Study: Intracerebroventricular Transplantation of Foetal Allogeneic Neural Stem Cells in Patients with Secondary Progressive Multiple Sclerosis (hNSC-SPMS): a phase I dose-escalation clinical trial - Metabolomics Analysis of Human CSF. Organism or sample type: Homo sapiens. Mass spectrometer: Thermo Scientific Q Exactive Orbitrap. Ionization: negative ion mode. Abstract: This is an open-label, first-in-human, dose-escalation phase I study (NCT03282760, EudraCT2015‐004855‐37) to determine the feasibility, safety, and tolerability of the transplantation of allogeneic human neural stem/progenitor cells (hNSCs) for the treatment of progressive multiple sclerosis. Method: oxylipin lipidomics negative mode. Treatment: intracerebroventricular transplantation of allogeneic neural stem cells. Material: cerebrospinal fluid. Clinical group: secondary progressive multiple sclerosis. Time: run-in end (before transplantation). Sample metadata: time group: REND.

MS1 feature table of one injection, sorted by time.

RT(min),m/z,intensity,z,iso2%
2.65,242.038,2.0e5,-,-
2.65,365.904,8.8e4,1,70
2.65,340.964,6.7e4,-,-
2.65,375.933,4.1e4,-,-
2.65,277.016,3.9e4,-,-
2.65,288.044,3.7e4,-,-
2.65,152.985,3.6e4,-,-
2.65,289.041,3.1e4,-,-
2.65,485.978,2.6e4,-,-
2.66,285.171,2.4e4,-,-
2.67,320.887,3.3e4,-,-
2.67,586.982,2.3e4,-,-
2.67,596.011,3.7e4,-,-
2.68,243.070,1.1e5,-,-
2.70,146.922,5.8e4,-,-
2.71,241.145,4.9e4,-,-
2.71,179.936,4.5e4,-,-
2.71,257.914,3.2e4,-,-
2.73,215.129,1.6e5,1,-
2.73,178.977,1.4e5,-,-
2.73,127.039,2.9e4,-,-
2.73,204.980,2.5e4,-,-
2.74,237.111,2.3e4,-,-
2.74,303.182,7.8e4,-,-
2.75,183.912,3.2e4,-,-
2.76,152.978,5.8e4,-,-
2.76,307.856,3.8e4,-,-
2.76,431.229,1.1e5,1,-
2.76,181.897,4.0e4,-,-
2.76,180.923,3.2e4,-,-
2.76,245.083,3.0e4,-,-
2.76,353.118,2.7e4,-,-
2.77,309.089,2.2e4,-,-
2.78,180.973,1.1e5,-,-
2.78,146.922,6.8e4,-,-
2.78,291.884,2.3e4,-,-
2.78,315.042,2.2e4,-,-
2.80,387.099,4.9e4,-,-
2.80,267.073,2.6e4,-,-
2.80,264.158,1.7e5,1,-
